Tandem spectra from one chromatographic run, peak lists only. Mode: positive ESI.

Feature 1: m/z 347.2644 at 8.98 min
m/z: 340.2583 326.2408 290.7261 234.1823 227.1752 210.1496 142.0854 128.1048 114.0907 100.1106
Height: 38 11 16 19 57 13 11 11 16 100

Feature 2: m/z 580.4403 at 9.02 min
m/z: 177.1120 166.0897 155.0981 146.0929 144.0764 133.0851 124.0795 117.0896 102.0662 99.0788
Height: 42 11 14 37 17 100 67 13 79 10

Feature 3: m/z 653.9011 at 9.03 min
m/z: 221.1382 177.1122 168.1065 155.0984 146.0929 144.0761 133.0851 124.0795 117.0900 102.0661
Height: 18 52 17 21 31 18 100 49 19 48

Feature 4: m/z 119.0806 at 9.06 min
m/z: 107.4498 107.0712
Height: 65 100

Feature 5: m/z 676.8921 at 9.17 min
m/z: 483.3176 370.2337 342.2385 253.1546 177.1119 133.0848 129.1012 124.0793 117.0898 102.0662
Height: 61 100 44 41 31 56 24 31 28 30

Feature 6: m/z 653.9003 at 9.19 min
m/z: 328.1864 221.1386 177.1118 168.1059 155.0980 146.0930 133.0851 124.0794 117.0899 102.0661
Height: 22 17 47 22 20 32 100 55 41 48

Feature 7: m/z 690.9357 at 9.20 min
m/z: 370.2330 271.1653 253.1542 182.1178 177.1120 144.0767 133.0852 124.0795 117.0897 102.0660
Height: 33 22 54 28 38 24 100 54 25 68

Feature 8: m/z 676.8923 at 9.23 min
m/z: 577.3356 483.3172 371.2364 370.2330 342.2383 271.1649 253.1544 177.1121 133.0853 124.0794
Height: 19 52 21 100 31 44 67 16 32 16

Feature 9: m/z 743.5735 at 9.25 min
m/z: 495.3900 369.2939 368.2903 241.1906 224.1641 177.1120 133.0854 124.0797 102.0662 100.1107
Height: 30 23 100 16 26 17 38 22 21 99

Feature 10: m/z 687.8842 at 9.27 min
m/z: 177.1121 168.1069 155.0984 146.0931 144.0762 133.0851 124.0797 117.0899 102.0661 99.0792
Height: 49 17 22 32 19 100 48 19 41 20

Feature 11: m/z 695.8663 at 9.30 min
m/z: 177.1120 168.1066 166.0901 155.0987 146.0930 144.0763 133.0852 124.0797 117.0900 102.0663
Height: 54 21 18 19 31 19 100 47 29 37

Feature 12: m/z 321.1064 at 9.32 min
m/z: 321.1090 175.0073 169.0413 162.9739 152.9463 130.0634 106.0340 105.0683 99.0404 95.0834
Height: 100 37 24 48 27 55 34 33 24 24

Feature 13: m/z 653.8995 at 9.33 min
m/z: 455.2860 342.2019 243.1359 225.1226 177.1125 146.0932 133.0850 124.0795 117.0898 102.0660
Height: 25 52 22 35 50 34 100 59 29 48

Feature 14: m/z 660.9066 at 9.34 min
m/z: 356.2174 221.1383 177.1121 155.0986 146.0927 144.0759 133.0853 124.0797 117.0897 102.0660
Height: 25 20 57 21 33 21 100 57 29 47

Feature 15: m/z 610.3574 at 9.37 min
m/z: 302.1489 285.1228 177.1120 155.0992 146.0940 144.0759 133.0850 124.0793 117.0900 102.0660
Height: 22 17 42 17 24 25 100 83 17 87

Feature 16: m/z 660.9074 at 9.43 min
m/z: 561.3506 469.3014 370.2332 357.2205 356.2176 329.1814 328.2227 239.1389 200.1277 129.1014
Height: 17 52 20 20 100 16 41 28 23 33

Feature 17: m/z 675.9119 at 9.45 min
m/z: 340.1259 339.1224 294.0839 293.0806 266.0891 265.0856 231.0804 219.0801 203.0853 187.0388
Height: 21 100 14 71 14 80 23 17 10 11

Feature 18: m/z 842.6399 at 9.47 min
m/z: 672.8955 672.3970 671.8965 481.3742 356.2175 355.2787 354.2747 227.1750 224.1647 100.1106
Height: 15 22 22 34 15 20 100 13 15 68

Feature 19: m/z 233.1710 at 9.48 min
m/z: 231.0800 220.0865 219.0789 205.1004 204.0892 203.0845 202.0777 192.0917 191.0857 115.0534
Height: 16 10 6 9 12 52 100 5 18 7

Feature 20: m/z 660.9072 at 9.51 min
m/z: 561.3507 469.3016 356.2175 328.2226 239.1392 200.1282 177.1121 133.0852 129.1012 102.0662
Height: 26 56 100 39 25 23 21 37 24 22

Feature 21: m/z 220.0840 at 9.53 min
m/z: 193.0959 192.0913 191.0852 190.0770 189.0696 165.0697
Height: 4 32 100 15 15 11

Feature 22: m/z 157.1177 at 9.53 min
m/z: 155.0596 145.0607 144.0558 129.0435 128.0608 127.0532 126.0447 116.0607 115.0532 101.0394
Height: 37 8 30 12 25 46 14 39 100 7

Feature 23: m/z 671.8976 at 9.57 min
m/z: 671.8983 442.6587 442.1570 370.2336 263.1067 253.1548 235.1115 220.0883 133.0851 124.0800
Height: 53 60 87 54 54 47 40 100 84 47

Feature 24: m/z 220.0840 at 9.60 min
m/z: 193.0961 192.0917 191.0853 190.0770 189.0697 165.0698
Height: 5 35 100 13 13 9

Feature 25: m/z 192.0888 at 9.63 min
m/z: 192.0918 190.0763 189.0698 166.0732 165.0699 152.0613 115.0534
Height: 100 46 88 6 50 7 5

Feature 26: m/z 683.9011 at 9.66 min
m/z: 683.8957 680.3853 679.8837 384.2496 177.1120 146.0929 133.0848 124.0795 117.0897 102.0661
Height: 41 50 69 28 55 45 100 66 40 56

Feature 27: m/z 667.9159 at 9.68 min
m/z: 370.2325 253.1545 221.1377 177.1121 155.0982 146.0933 133.0851 124.0798 117.0901 102.0663
Height: 39 26 17 49 23 44 100 60 25 57

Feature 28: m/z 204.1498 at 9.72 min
m/z: 202.0777 191.0849 190.0767 189.0698 178.0767 165.0690 155.0596 142.0404 128.0609 127.0536
Height: 100 37 68 48 32 24 62 24 33 45

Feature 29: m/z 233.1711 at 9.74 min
m/z: 231.0809 220.0874 219.0801 204.0896 203.0837 202.0773 192.0930 191.0848 126.9670 115.0530
Height: 27 74 27 24 90 100 47 72 46 31

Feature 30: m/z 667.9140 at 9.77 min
m/z: 483.3169 370.2331 342.2387 253.1543 177.1122 146.0929 133.0850 124.0797 117.0900 102.0661
Height: 47 100 39 28 46 34 90 50 29 42

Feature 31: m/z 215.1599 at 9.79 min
m/z: 202.0778 192.0937 191.0854 190.0777 189.0692 176.0609 165.0697 130.0059 115.0523 114.0434
Height: 5 27 100 12 16 4 13 3 9 5

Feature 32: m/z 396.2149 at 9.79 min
m/z: 396.2184 266.1802 265.1772 236.1153 220.0876 205.1006 172.0402 171.1494 140.0683 126.0344
Height: 100 3 16 2 4 2 11 2 2 5

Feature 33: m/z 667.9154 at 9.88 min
m/z: 370.2326 356.2176 221.1380 177.1119 155.0983 146.0929 133.0852 124.0792 117.0904 102.0661
Height: 21 43 19 49 25 35 100 53 23 54

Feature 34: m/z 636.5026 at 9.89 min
m/z: 221.1380 177.1122 155.0987 146.0927 144.0758 133.0849 129.1016 124.0797 117.0904 102.0661
Height: 11 39 17 29 14 100 13 63 28 80

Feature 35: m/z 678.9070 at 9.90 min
m/z: 221.1376 199.1250 177.1119 155.0983 146.0927 144.0755 133.0850 124.0797 117.0900 102.0660
Height: 21 15 57 23 39 15 100 57 27 46

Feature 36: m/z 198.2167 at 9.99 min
m/z: 192.0944 191.0844 169.1335 154.0731 141.1391 130.0235 124.1107 115.0550 100.0740 98.0597
Height: 25 87 45 78 24 44 64 31 25 100

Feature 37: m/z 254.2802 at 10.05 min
m/z: 198.2216 194.0961 191.0852 181.0771 167.0742 166.0647 149.0150 122.0830 115.9599 97.0996
Height: 80 25 31 34 84 31 28 32 28 100

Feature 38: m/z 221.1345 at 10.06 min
m/z: 203.0854 202.0769 192.0909 191.0860 190.0758 189.0692 165.0700 134.9582 123.0764 115.0538
Height: 4 3 29 100 5 23 6 6 4 5

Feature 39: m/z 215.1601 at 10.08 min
m/z: 192.0939 191.0854 190.0807 189.0703 165.0694 154.0740 152.0582 142.0407 115.0538 99.0614
Height: 17 100 7 11 13 5 5 6 13 9

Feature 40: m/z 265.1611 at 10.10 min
m/z: 220.0874 219.0841 203.0817 202.0758 192.0928 191.0858 190.0751 129.1010 115.0532 98.9828
Height: 68 12 20 13 54 100 11 12 13 72

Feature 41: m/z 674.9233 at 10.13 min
m/z: 384.2492 370.2332 253.1545 177.1121 155.0984 146.0928 133.0849 124.0799 117.0898 102.0661
Height: 22 24 19 54 24 36 100 57 24 57

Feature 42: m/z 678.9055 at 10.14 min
m/z: 370.2329 253.1544 221.1380 177.1119 155.0981 146.0931 133.0848 124.0798 117.0898 102.0662
Height: 19 20 22 46 25 34 100 66 26 49

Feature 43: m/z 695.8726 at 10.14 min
m/z: 695.8807 177.1119 166.0897 155.0982 146.0931 144.0759 133.0851 124.0797 117.0902 102.0662
Height: 13 39 15 13 29 17 100 54 24 64

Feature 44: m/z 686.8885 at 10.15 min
m/z: 686.8922 177.1123 166.0899 155.0983 146.0928 144.0765 133.0851 124.0795 117.0900 102.0661
Height: 16 36 15 17 26 15 100 59 21 65

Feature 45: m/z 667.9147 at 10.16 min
m/z: 483.3179 370.2334 253.1546 177.1120 155.0983 146.0930 133.0851 124.0796 117.0899 102.0660
Height: 19 41 25 43 23 35 100 51 20 49

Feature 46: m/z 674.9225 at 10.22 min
m/z: 177.1121 168.1070 166.0896 155.0981 146.0931 144.0763 133.0849 124.0797 117.0897 102.0660
Height: 37 13 14 18 28 14 100 63 24 62

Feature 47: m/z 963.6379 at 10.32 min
m/z: 400.2421 284.2593 266.2490 177.1121 166.0893 144.0763 133.0852 124.0798 117.0899 102.0667
Height: 17 23 17 34 19 26 100 37 38 27

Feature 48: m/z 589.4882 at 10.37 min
m/z: 307.2435 306.2401 177.1118 155.0974 146.0929 144.0762 133.0851 124.0800 117.0901 102.0660
Height: 17 100 13 6 10 5 41 24 9 29

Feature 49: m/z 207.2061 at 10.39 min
m/z: 205.0983 204.0902 203.0841 202.0761 190.0762 189.0695 178.0790 138.1273 127.0538 98.0588
Height: 44 63 61 100 64 54 49 42 48 78

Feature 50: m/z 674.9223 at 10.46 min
m/z: 384.2487 285.1806 267.1700 177.1120 155.0984 146.0930 133.0849 124.0797 117.0898 102.0659
Height: 44 22 32 52 25 33 100 59 24 52

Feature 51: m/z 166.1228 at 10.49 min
m/z: 149.0698 143.0018 126.9666 119.0154 113.0691 108.0680 106.0357 105.0324 99.0109 95.0473
Height: 15 14 17 19 13 12 27 100 15 13

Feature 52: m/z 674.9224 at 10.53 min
m/z: 384.2492 221.1381 177.1120 168.1066 155.0986 146.0927 133.0851 124.0798 117.0900 102.0661
Height: 17 18 49 20 23 38 100 60 24 54

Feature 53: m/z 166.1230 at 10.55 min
m/z: 135.0904 109.9432 107.0851 106.0357 105.0314 102.9656 97.9919 97.9636 96.0501 95.0474
Height: 16 15 16 15 100 20 14 14 19 24

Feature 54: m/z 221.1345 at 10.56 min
m/z: 195.0717 192.0908 191.0852 190.0786 189.0708 167.0364 165.0697 113.9614 109.1003 95.0844
Height: 12 33 100 28 16 11 12 8 16 31

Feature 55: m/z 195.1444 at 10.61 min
m/z: 192.0912 191.0837 165.0675 154.0734 153.0622 124.1118 115.0516 107.0472 100.0758 98.0582
Height: 35 100 48 45 35 43 46 61 35 86

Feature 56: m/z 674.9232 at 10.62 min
m/z: 221.1383 199.1252 177.1122 168.1066 155.0985 146.0929 133.0851 124.0797 117.0900 102.0661
Height: 17 15 54 17 24 34 100 62 23 55

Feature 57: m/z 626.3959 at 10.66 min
m/z: 624.3992 623.3966 622.3934 177.1120 155.0985 146.0930 133.0852 124.0797 117.0901 102.0661
Height: 12 59 100 22 13 19 70 44 12 53

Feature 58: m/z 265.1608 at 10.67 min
m/z: 221.0894 220.0877 202.0792 193.0958 192.0931 191.0846 142.0411 115.0541 105.0365 95.0852
Height: 24 100 25 26 84 89 26 40 29 31

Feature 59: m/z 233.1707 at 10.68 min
m/z: 220.0895 204.0859 203.0853 202.0769 191.0847 191.0741 165.0691 126.9669 118.9616 115.0533
Height: 39 28 100 34 25 33 34 64 25 52

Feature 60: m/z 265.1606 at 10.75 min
m/z: 220.0863 202.0782 192.0919 191.0846 190.0758 189.0718 183.0946 174.8953 153.9659 126.9830
Height: 100 46 62 99 29 28 27 25 27 27

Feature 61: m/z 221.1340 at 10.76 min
m/z: 204.0965 192.0909 191.0864 190.0775 189.0715 165.0714 164.9424 134.9562 115.0518 95.0894
Height: 10 32 100 21 10 17 9 15 12 9

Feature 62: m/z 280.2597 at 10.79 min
m/z: 238.2527 221.0912 220.0878 205.1008 203.0850 202.0768 193.0965 192.0927 191.0853 95.0840
Height: 12 15 91 16 30 20 17 100 54 24

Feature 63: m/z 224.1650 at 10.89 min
m/z: 220.0859 192.0898 191.0852 190.0726 189.0678 188.0835 163.9521 126.9784 120.0573 108.0779
Height: 26 47 100 28 36 25 25 20 25 19

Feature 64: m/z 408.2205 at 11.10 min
m/z: 354.2740 241.1905 227.1765 224.1606 182.0303 164.1456 134.0272 128.1067 121.0986 100.1104
Height: 16 8 7 5 6 7 29 5 5 100

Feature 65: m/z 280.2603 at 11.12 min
m/z: 235.1109 221.0916 220.0878 219.0809 204.0917 203.0855 202.0777 193.0971 192.0923 191.0858
Height: 12 17 100 13 15 26 24 16 97 69

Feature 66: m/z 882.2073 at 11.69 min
m/z: 221.1380 177.1119 146.0928 144.0762 133.0850 124.0796 117.0900 115.0744 102.0660 99.0790
Height: 13 41 24 13 100 38 40 15 39 14

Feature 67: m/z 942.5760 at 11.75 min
m/z: 221.1384 177.1119 146.0929 144.0759 133.0850 124.0797 117.0899 115.0742 102.0659 99.0789
Height: 14 41 21 14 100 32 46 15 33 15

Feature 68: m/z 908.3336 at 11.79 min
m/z: 221.1378 177.1118 146.0929 144.0763 133.0851 124.0797 117.0899 115.0743 102.0661 99.0788
Height: 14 41 21 13 100 36 41 15 36 16

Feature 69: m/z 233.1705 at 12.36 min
m/z: 207.1157 152.9713 130.9996 121.0832 119.0577 118.0690 113.0554 108.0668 107.0589 95.0588
Height: 5 4 4 6 5 6 6 7 12 100

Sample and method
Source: Photorhabdus or Xenorhabdus
MS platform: impact
Preparation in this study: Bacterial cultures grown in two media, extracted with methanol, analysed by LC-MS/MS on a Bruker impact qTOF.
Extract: methanol
Method: Bruker impact qTOF LC-MS/MS
Material: bacterial culture extract
Data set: PhotoXeno Thai screen
Tags: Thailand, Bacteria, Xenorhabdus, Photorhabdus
